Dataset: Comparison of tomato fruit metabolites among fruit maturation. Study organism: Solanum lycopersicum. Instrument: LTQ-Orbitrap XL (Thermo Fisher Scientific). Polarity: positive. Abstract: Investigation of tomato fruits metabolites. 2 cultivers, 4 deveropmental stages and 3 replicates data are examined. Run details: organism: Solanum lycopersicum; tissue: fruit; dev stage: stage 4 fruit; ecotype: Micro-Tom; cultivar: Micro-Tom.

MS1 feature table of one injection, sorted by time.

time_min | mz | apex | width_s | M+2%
0.75 | 198.371 | 5.6e4 | 25 | -
0.77 | 234.181 | 3.8e5 | 4 | -
0.77 | 143.050 | 1.6e5 | 10 | -
0.77 | 131.542 | 6.3e4 | 9 | -
0.80 | 122.537 | 1.3e5 | 10 | -
0.80 | 429.240 | 1.1e5 | 4 | -
0.82 | 130.049 | 3.6e5 | 6 | -
0.82 | 188.176 | 2.6e5 | 6 | -
0.82 | 249.045 | 2.6e5 | 7 | -
0.82 | 224.986 | 1.4e5 | 9 | -
0.84 | 233.006 | 3.7e5 | 6 | -
0.84 | 293.027 | 3.5e5 | 5 | -
0.84 | 192.055 | 3.5e5 | 7 | -
0.84 | 399.144 | 3.2e5 | 4 | -
0.84 | 189.135 | 2.2e5 | 4 | -
0.84 | 265.112 | 2.0e5 | 4 | -
0.84 | 290.076 | 1.8e5 | 5 | -
0.84 | 123.594 | 1.3e5 | 5 | -
0.84 | 577.984 | 1.0e5 | 14 | -
0.84 | 140.071 | 9.9e4 | 14 | -
0.84 | 110.071 | 9.9e4 | 8 | -
0.84 | 266.160 | 8.2e4 | 5 | -
0.86 | 142.086 | 3.8e5 | 6 | -
0.86 | 251.035 | 2.1e5 | 5 | -
0.86 | 546.597 | 1.8e5 | 6 | -
0.86 | 179.129 | 1.6e5 | 7 | -
0.86 | 282.588 | 1.6e5 | 5 | -
0.86 | 284.134 | 1.3e5 | 6 | -
0.86 | 283.086 | 1.2e5 | 5 | -
0.86 | 183.050 | 6.9e4 | 5 | -
0.88 | 129.066 | 3.0e5 | 5 | -
0.88 | 314.108 | 2.7e5 | 14 | -
0.88 | 203.150 | 2.5e5 | 5 | -
0.88 | 273.082 | 2.2e5 | 3 | -
0.88 | 307.043 | 1.9e5 | 8 | -
0.88 | 201.016 | 1.6e5 | 5 | -
0.88 | 631.148 | 1.5e5 | 14 | -
0.88 | 252.108 | 1.4e5 | 6 | -
0.88 | 323.074 | 1.3e5 | 5 | -
0.88 | 707.222 | 8.9e4 | 8 | -
0.88 | 578.008 | 7.4e4 | 5 | -
0.90 | 146.081 | 2.6e5 | 14 | -
0.90 | 518.208 | 2.2e5 | 13 | -
0.90 | 293.063 | 1.9e5 | 7 | -
0.90 | 462.182 | 1.9e5 | 7 | -
0.90 | 144.066 | 1.5e5 | 12 | -
0.90 | 464.143 | 1.4e5 | 5 | -
0.90 | 173.092 | 1.1e5 | 6 | -
0.90 | 128.042 | 1.0e5 | 20 | -
0.90 | 489.193 | 1.0e5 | 7 | -
0.90 | 206.152 | 8.7e4 | 5 | -
0.90 | 577.965 | 7.8e4 | 15 | -
0.90 | 578.036 | 6.0e4 | 13 | -
0.90 | 149.058 | 5.7e4 | 7 | -
0.92 | 298.150 | 3.4e5 | 7 | -
0.92 | 1032.303 | 3.3e5 | 5 | -
0.92 | 650.207 | 3.2e5 | 3 | -
0.92 | 233.113 | 3.1e5 | 3 | -
0.92 | 114.091 | 2.9e5 | 5 | -
0.92 | 175.108 | 2.9e5 | 5 | -
0.92 | 218.102 | 2.8e5 | 5 | -
0.92 | 256.129 | 2.6e5 | 3 | -
0.92 | 187.108 | 2.5e5 | 5 | -
0.92 | 180.033 | 2.5e5 | 5 | -
0.92 | 206.102 | 2.3e5 | 6 | -
0.92 | 330.118 | 2.3e5 | 3 | -
0.92 | 241.155 | 2.2e5 | 9 | -
0.92 | 477.100 | 2.1e5 | 3 | -
0.92 | 695.134 | 2.0e5 | 5 | -
0.92 | 123.055 | 1.9e5 | 12 | -
0.92 | 101.060 | 1.8e5 | 8 | -
0.92 | 128.071 | 1.8e5 | 12 | -
0.92 | 174.076 | 1.7e5 | 8 | -
0.92 | 144.102 | 1.7e5 | 5 | -
0.92 | 328.125 | 1.7e5 | 6 | -
0.92 | 344.134 | 1.6e5 | 5 | -
0.92 | 609.191 | 1.6e5 | 6 | -
0.92 | 238.038 | 1.5e5 | 5 | -
0.92 | 370.153 | 1.5e5 | 6 | -
0.92 | 174.113 | 1.4e5 | 5 | -
0.92 | 188.092 | 1.3e5 | 12 | -
0.92 | 224.059 | 1.3e5 | 7 | -
0.92 | 217.118 | 1.3e5 | 3 | -
0.92 | 170.081 | 1.3e5 | 6 | -
0.92 | 219.098 | 1.3e5 | 6 | -
0.92 | 446.150 | 1.3e5 | 13 | -
0.92 | 164.038 | 1.2e5 | 5 | -
0.92 | 305.027 | 1.2e5 | 8 | -
0.92 | 346.047 | 1.2e5 | 10 | -
0.92 | 470.146 | 1.2e5 | 6 | -
0.92 | 362.086 | 1.1e5 | 5 | -
0.92 | 266.069 | 1.1e5 | 5 | -
0.92 | 666.176 | 1.1e5 | 10 | -
0.92 | 224.095 | 1.0e5 | 6 | -
0.92 | 154.086 | 9.8e4 | 7 | -
0.92 | 578.221 | 9.7e4 | 6 | -
0.92 | 254.069 | 9.0e4 | 10 | -
0.92 | 335.074 | 8.8e4 | 8 | -
0.92 | 513.122 | 8.7e4 | 9 | -
0.92 | 186.076 | 8.2e4 | 10 | -
0.92 | 190.107 | 6.1e4 | 9 | -
0.92 | 192.087 | 5.5e4 | 7 | -
0.92 | 189.775 | 5.4e4 | 15 | -
0.92 | 152.071 | 5.0e4 | 8 | -
0.92 | 411.090 | 4.7e4 | 10 | -
0.92 | 100.076 | 4.6e4 | 9 | -
0.92 | 578.192 | 4.4e4 | 10 | -
0.94 | 109.032 | 3.7e5 | 6 | -
0.94 | 364.065 | 3.6e5 | 6 | -
0.94 | 456.135 | 3.6e5 | 10 | -
0.94 | 349.067 | 3.0e5 | 5 | -
0.94 | 310.113 | 2.9e5 | 6 | -
0.94 | 915.224 | 2.7e5 | 9 | -
0.94 | 393.043 | 2.4e5 | 7 | -
0.94 | 151.062 | 2.2e5 | 7 | -
0.94 | 324.059 | 2.1e5 | 7 | -
0.94 | 245.077 | 2.0e5 | 5 | -
0.94 | 230.984 | 1.8e5 | 7 | -
0.94 | 706.182 | 1.7e5 | 6 | -
0.94 | 238.092 | 1.7e5 | 9 | -
0.94 | 703.170 | 1.6e5 | 9 | -
0.94 | 381.067 | 1.6e5 | 13 | -
0.94 | 377.048 | 1.5e5 | 7 | -
0.94 | 305.063 | 1.5e5 | 8 | -
0.94 | 344.091 | 1.4e5 | 7 | -
0.94 | 578.053 | 1.0e5 | 9 | -
0.94 | 705.115 | 1.0e5 | 10 | -
0.94 | 362.999 | 9.3e4 | 18 | -
0.94 | 571.235 | 9.0e4 | 7 | -
0.94 | 638.214 | 7.6e4 | 10 | -
0.94 | 197.081 | 6.8e4 | 12 | -
0.94 | 412.145 | 6.5e4 | 6 | -
0.94 | 381.056 | 6.5e4 | 13 | -
0.94 | 198.368 | 6.3e4 | 11 | -
0.94 | 578.016 | 5.8e4 | 10 | -
0.94 | 402.160 | 5.4e4 | 8 | -
0.96 | 106.050 | 3.4e5 | 14 | -
0.96 | 250.038 | 2.8e5 | 6 | -
0.96 | 326.072 | 2.5e5 | 8 | -
0.96 | 475.177 | 2.4e5 | 13 | -
0.96 | 104.053 | 2.2e5 | 7 | -
0.96 | 182.084 | 2.2e5 | 9 | -
0.96 | 448.166 | 1.9e5 | 13 | -
0.96 | 702.266 | 1.9e5 | 15 | -
0.96 | 259.081 | 1.8e5 | 16 | -
0.96 | 282.082 | 1.7e5 | 7 | -
0.96 | 143.034 | 1.4e5 | 30 | -
0.96 | 342.140 | 1.3e5 | 6 | -
0.96 | 327.467 | 1.2e5 | 12 | -
0.96 | 296.098 | 9.3e4 | 14 | -
0.96 | 366.109 | 7.2e4 | 11 | -
0.96 | 363.069 | 7.2e4 | 6 | -
0.96 | 157.050 | 6.4e4 | 9 | -
0.96 | 147.081 | 5.8e4 | 10 | -
0.96 | 458.081 | 5.6e4 | 18 | -
0.96 | 381.045 | 5.5e4 | 9 | -
0.96 | 593.192 | 4.2e4 | 18 | -
0.98 | 121.065 | 3.7e5 | 7 | -
0.98 | 138.091 | 3.0e5 | 7 | -
0.98 | 374.108 | 2.9e5 | 5 | -
0.98 | 407.031 | 2.8e5 | 13 | -
0.98 | 386.026 | 2.8e5 | 12 | -
0.98 | 158.081 | 2.2e5 | 14 | -
0.98 | 423.017 | 2.1e5 | 9 | -
0.98 | 229.155 | 2.0e5 | 8 | -
0.98 | 362.144 | 1.8e5 | 6 | -
0.98 | 307.102 | 1.8e5 | 15 | -
0.98 | 123.044 | 1.6e5 | 6 | -
0.98 | 504.171 | 1.6e5 | 8 | -
0.98 | 162.058 | 1.4e5 | 10 | -
0.98 | 182.085 | 1.4e5 | 6 | -
0.98 | 184.085 | 1.4e5 | 6 | -
0.98 | 182.089 | 1.3e5 | 3 | -
0.98 | 182.073 | 1.3e5 | 3 | -
0.98 | 106.069 | 1.3e5 | 7 | -
0.98 | 304.150 | 1.1e5 | 18 | -
0.98 | 119.049 | 1.0e5 | 8 | -
0.98 | 418.155 | 8.9e4 | 13 | -
0.98 | 126.055 | 8.2e4 | 19 | -
0.98 | 523.187 | 7.8e4 | 14 | -
0.98 | 577.917 | 7.8e4 | 15 | -
0.98 | 381.104 | 7.3e4 | 12 | -
0.98 | 161.044 | 6.6e4 | 12 | -
0.98 | 953.179 | 6.2e4 | 6 | -
0.98 | 193.071 | 5.9e4 | 14 | -
0.98 | 277.032 | 5.9e4 | 11 | -
0.98 | 349.089 | 5.5e4 | 7 | -
1.00 | 611.062 | 2.4e5 | 7 | -
1.00 | 268.946 | 2.1e5 | 8 | -
1.00 | 460.973 | 1.8e5 | 7 | -
1.00 | 655.097 | 1.0e5 | 9 | -
1.00 | 363.051 | 9.1e4 | 13 | -
1.00 | 599.058 | 8.1e4 | 12 | -
1.00 | 181.071 | 8.0e4 | 20 | -
1.00 | 447.090 | 7.2e4 | 9 | -
1.00 | 271.081 | 6.6e4 | 14 | -
1.00 | 492.175 | 6.3e4 | 12 | -
1.02 | 223.118 | 2.2e5 | 11 | -
1.02 | 575.130 | 2.1e5 | 11 | -
1.02 | 899.236 | 1.4e5 | 10 | -
